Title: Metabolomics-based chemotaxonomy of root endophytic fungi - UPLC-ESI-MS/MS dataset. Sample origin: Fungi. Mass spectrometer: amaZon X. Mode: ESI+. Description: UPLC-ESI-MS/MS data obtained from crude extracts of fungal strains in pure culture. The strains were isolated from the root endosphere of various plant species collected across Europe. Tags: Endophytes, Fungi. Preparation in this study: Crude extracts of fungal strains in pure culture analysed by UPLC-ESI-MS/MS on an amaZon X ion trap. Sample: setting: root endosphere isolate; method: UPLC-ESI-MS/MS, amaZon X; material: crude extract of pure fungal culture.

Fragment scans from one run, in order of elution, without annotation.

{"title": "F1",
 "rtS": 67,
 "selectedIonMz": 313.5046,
 "mz": [109.099, 111.084, 123.140, 184.965, 187.073, 221.053, 251.115, 255.262, 257.224, 258.210, 294.897, 295.183, 296.178, 299.099],
 "intensity": [697, 488, 999, 481, 610, 323, 358, 325, 363, 325, 354, 448, 506, 417]}

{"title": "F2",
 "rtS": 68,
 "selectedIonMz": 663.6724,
 "mz": [336.041, 377.928, 495.286, 496.179, 496.410, 549.234, 551.245, 551.552, 552.241, 553.274, 561.803, 607.303, 608.253, 609.329],
 "intensity": [41, 50, 218, 127, 42, 119, 766, 47, 507, 53, 48, 999, 286, 47]}

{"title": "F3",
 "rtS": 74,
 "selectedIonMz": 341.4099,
 "mz": [103.053, 111.026, 123.129, 124.991, 192.959, 210.147, 257.209, 282.991, 285.339, 309.824, 322.303, 323.237, 324.171, 329.772],
 "intensity": [434, 455, 770, 471, 382, 381, 479, 999, 441, 528, 392, 784, 705, 422]}

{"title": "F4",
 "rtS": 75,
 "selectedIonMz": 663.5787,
 "mz": [283.053, 336.119, 495.220, 496.227, 549.255, 551.246, 551.414, 552.276, 553.255, 607.276, 607.436, 607.787, 608.304, 617.082],
 "intensity": [66, 122, 297, 327, 122, 951, 120, 517, 73, 999, 136, 78, 382, 67]}

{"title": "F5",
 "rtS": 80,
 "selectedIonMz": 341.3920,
 "mz": [109.096, 117.079, 177.116, 191.053, 277.101, 283.147, 285.334, 286.273, 314.178, 317.209, 322.022, 322.310, 325.139, 326.209],
 "intensity": [456, 290, 999, 274, 581, 753, 261, 291, 423, 485, 377, 251, 297, 324]}

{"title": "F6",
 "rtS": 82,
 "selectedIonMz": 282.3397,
 "mz": [111.139, 121.133, 137.090, 149.071, 156.069, 163.061, 165.204, 181.147, 245.111, 247.256, 263.159, 265.297, 268.084, 280.746],
 "intensity": [189, 248, 176, 178, 234, 370, 173, 167, 215, 999, 373, 621, 210, 200]}

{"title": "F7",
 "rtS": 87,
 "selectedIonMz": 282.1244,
 "mz": [125.049, 139.116, 148.953, 153.053, 163.080, 165.106, 167.010, 177.161, 182.078, 209.156, 247.234, 263.139, 265.215, 266.147],
 "intensity": [242, 193, 199, 250, 233, 236, 367, 238, 276, 229, 545, 684, 999, 296]}

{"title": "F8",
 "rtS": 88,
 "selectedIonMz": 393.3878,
 "mz": [199.180, 251.129, 259.084, 267.117, 268.179, 269.152, 292.086, 335.224, 352.272, 374.433, 375.295, 376.173, 376.959, 377.252],
 "intensity": [504, 584, 277, 490, 990, 630, 259, 826, 263, 292, 257, 999, 344, 315]}

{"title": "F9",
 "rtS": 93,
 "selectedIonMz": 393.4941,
 "mz": [197.179, 251.238, 267.161, 268.156, 295.262, 307.216, 335.111, 335.340, 348.090, 374.164, 374.854, 375.231, 376.244, 377.287],
 "intensity": [337, 496, 561, 999, 314, 481, 315, 305, 260, 366, 506, 719, 366, 668]}

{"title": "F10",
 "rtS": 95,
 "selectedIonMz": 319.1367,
 "mz": [161.942, 231.029, 241.022, 254.960, 256.085, 257.091, 265.047, 266.209, 283.068, 297.084, 299.200, 301.131, 302.010, 302.166],
 "intensity": [95, 258, 205, 132, 160, 188, 136, 128, 732, 87, 618, 999, 258, 85]}

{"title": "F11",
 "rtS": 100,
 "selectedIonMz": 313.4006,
 "mz": [103.074, 109.097, 173.124, 199.866, 200.059, 204.838, 210.084, 218.022, 227.209, 229.202, 252.084, 284.147, 293.960, 294.968],
 "intensity": [462, 525, 927, 250, 257, 317, 212, 200, 201, 515, 250, 485, 224, 999]}

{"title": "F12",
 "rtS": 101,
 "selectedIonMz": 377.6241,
 "mz": [159.111, 171.166, 176.054, 185.067, 196.980, 197.166, 251.149, 252.224, 253.200, 277.085, 293.207, 296.928, 359.291, 361.226],
 "intensity": [270, 164, 156, 209, 228, 188, 999, 166, 257, 163, 282, 154, 121, 125]}

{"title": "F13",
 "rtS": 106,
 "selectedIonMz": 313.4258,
 "mz": [109.135, 117.085, 172.173, 205.147, 239.222, 254.116, 257.197, 258.209, 267.129, 277.134, 286.272, 295.067, 295.898, 296.237],
 "intensity": [511, 342, 341, 486, 572, 369, 999, 320, 455, 695, 465, 524, 556, 768]}

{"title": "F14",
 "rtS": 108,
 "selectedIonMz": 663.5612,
 "mz": [324.962, 335.166, 336.097, 463.866, 495.213, 496.299, 551.291, 552.289, 606.864, 607.306, 608.290, 616.867, 629.928, 644.929],
 "intensity": [129, 84, 154, 74, 256, 123, 855, 501, 73, 999, 245, 123, 77, 85]}

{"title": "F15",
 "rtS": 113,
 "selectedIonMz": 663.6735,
 "mz": [419.067, 449.142, 494.971, 495.303, 496.209, 551.305, 552.255, 552.776, 607.244, 607.482, 608.440, 616.922, 631.854, 636.867],
 "intensity": [134, 107, 173, 161, 240, 999, 581, 105, 999, 268, 258, 79, 108, 80]}

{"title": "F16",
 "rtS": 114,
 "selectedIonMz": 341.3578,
 "mz": [123.147, 169.116, 177.116, 178.053, 185.990, 250.146, 280.064, 283.961, 297.247, 322.079, 322.331, 324.127, 329.180, 330.167],
 "intensity": [416, 535, 386, 947, 357, 405, 496, 999, 661, 400, 648, 695, 773, 401]}

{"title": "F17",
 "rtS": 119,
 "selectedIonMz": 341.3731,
 "mz": [111.053, 117.022, 123.134, 193.115, 233.147, 263.960, 266.084, 284.166, 295.078, 312.059, 322.218, 322.377, 324.099, 325.275],
 "intensity": [466, 559, 425, 416, 427, 516, 559, 620, 999, 397, 595, 455, 495, 657]}

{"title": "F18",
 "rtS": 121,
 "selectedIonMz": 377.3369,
 "mz": [156.080, 157.162, 159.096, 171.055, 195.991, 197.079, 251.151, 252.195, 253.131, 259.147, 293.178, 307.210, 361.194, 368.991],
 "intensity": [259, 125, 209, 206, 106, 220, 999, 142, 132, 118, 119, 108, 219, 105]}

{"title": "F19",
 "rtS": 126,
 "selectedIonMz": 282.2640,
 "mz": [121.107, 129.022, 150.928, 163.157, 179.991, 184.195, 213.178, 247.135, 253.022, 254.123, 263.168, 264.165, 265.205, 265.928],
 "intensity": [267, 217, 240, 235, 350, 286, 227, 519, 199, 252, 657, 332, 999, 545]}

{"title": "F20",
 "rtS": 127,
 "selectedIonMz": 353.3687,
 "mz": [122.147, 165.049, 214.996, 285.005, 298.806, 309.342, 323.991, 332.242, 334.076, 334.799, 335.079, 336.079, 340.086, 351.272],
 "intensity": [161, 280, 299, 225, 299, 307, 211, 268, 999, 191, 734, 883, 253, 220]}

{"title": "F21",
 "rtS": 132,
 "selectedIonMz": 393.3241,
 "mz": [172.897, 177.209, 235.991, 249.022, 267.185, 268.078, 284.178, 291.211, 365.991, 370.849, 376.266, 377.295, 379.928, 389.365],
 "intensity": [297, 284, 431, 275, 374, 999, 284, 326, 251, 565, 913, 693, 435, 318]}

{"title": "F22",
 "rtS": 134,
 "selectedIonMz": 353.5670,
 "mz": [164.948, 165.148, 214.958, 253.021, 281.115, 294.110, 311.022, 331.714, 332.210, 333.072, 334.066, 334.962, 335.215, 336.074],
 "intensity": [315, 351, 380, 290, 266, 338, 300, 295, 268, 393, 999, 264, 393, 275]}

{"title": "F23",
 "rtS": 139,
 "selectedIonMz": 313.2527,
 "mz": [109.115, 123.073, 177.209, 228.959, 237.216, 253.126, 254.866, 257.149, 267.116, 276.179, 278.960, 295.169, 297.147, 308.237],
 "intensity": [291, 399, 280, 455, 416, 394, 361, 308, 999, 529, 386, 618, 386, 391]}

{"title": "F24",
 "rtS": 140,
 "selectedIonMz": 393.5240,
 "mz": [173.030, 174.125, 213.137, 251.159, 267.149, 268.131, 269.201, 336.867, 347.086, 365.990, 372.331, 375.142, 376.221, 377.242],
 "intensity": [129, 169, 239, 415, 214, 999, 377, 161, 126, 161, 126, 279, 637, 126]}

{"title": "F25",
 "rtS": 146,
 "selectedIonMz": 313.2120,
 "mz": [109.121, 111.062, 123.061, 124.053, 138.116, 158.959, 185.178, 212.990, 219.215, 238.959, 277.068, 292.150, 294.029, 295.131],
 "intensity": [999, 378, 367, 202, 324, 270, 327, 190, 238, 189, 343, 294, 232, 704]}

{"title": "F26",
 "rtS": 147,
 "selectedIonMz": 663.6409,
 "mz": [335.993, 495.195, 496.166, 549.208, 551.255, 551.401, 552.065, 552.289, 607.293, 607.413, 608.267, 616.030, 643.615, 647.313],
 "intensity": [86, 335, 309, 120, 621, 130, 170, 342, 999, 136, 421, 80, 87, 85]}

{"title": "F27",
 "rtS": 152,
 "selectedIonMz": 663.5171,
 "mz": [335.134, 336.107, 495.145, 496.371, 497.193, 551.262, 552.249, 552.479, 607.337, 607.595, 608.164, 608.409, 616.110, 653.365],
 "intensity": [100, 122, 260, 106, 97, 994, 297, 266, 999, 108, 349, 96, 119, 121]}

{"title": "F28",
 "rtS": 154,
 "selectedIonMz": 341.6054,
 "mz": [151.116, 164.084, 198.994, 222.963, 227.053, 279.147, 282.195, 299.781, 303.023, 311.072, 316.992, 319.928, 323.246, 329.960],
 "intensity": [500, 398, 528, 615, 637, 408, 999, 562, 623, 673, 650, 766, 578, 866]}

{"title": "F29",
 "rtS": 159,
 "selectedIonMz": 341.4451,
 "mz": [102.978, 109.106, 120.966, 176.897, 187.146, 209.022, 266.147, 266.991, 282.245, 284.964, 296.963, 312.193, 324.197, 328.745],
 "intensity": [594, 391, 472, 450, 812, 408, 492, 559, 852, 286, 330, 999, 860, 951]}

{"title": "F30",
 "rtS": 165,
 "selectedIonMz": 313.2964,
 "mz": [137.178, 161.111, 165.115, 172.116, 181.147, 183.928, 197.022, 218.992, 227.959, 240.076, 267.084, 278.834, 295.092, 299.836],
 "intensity": [469, 548, 340, 280, 447, 592, 254, 226, 612, 466, 902, 360, 999, 294]}
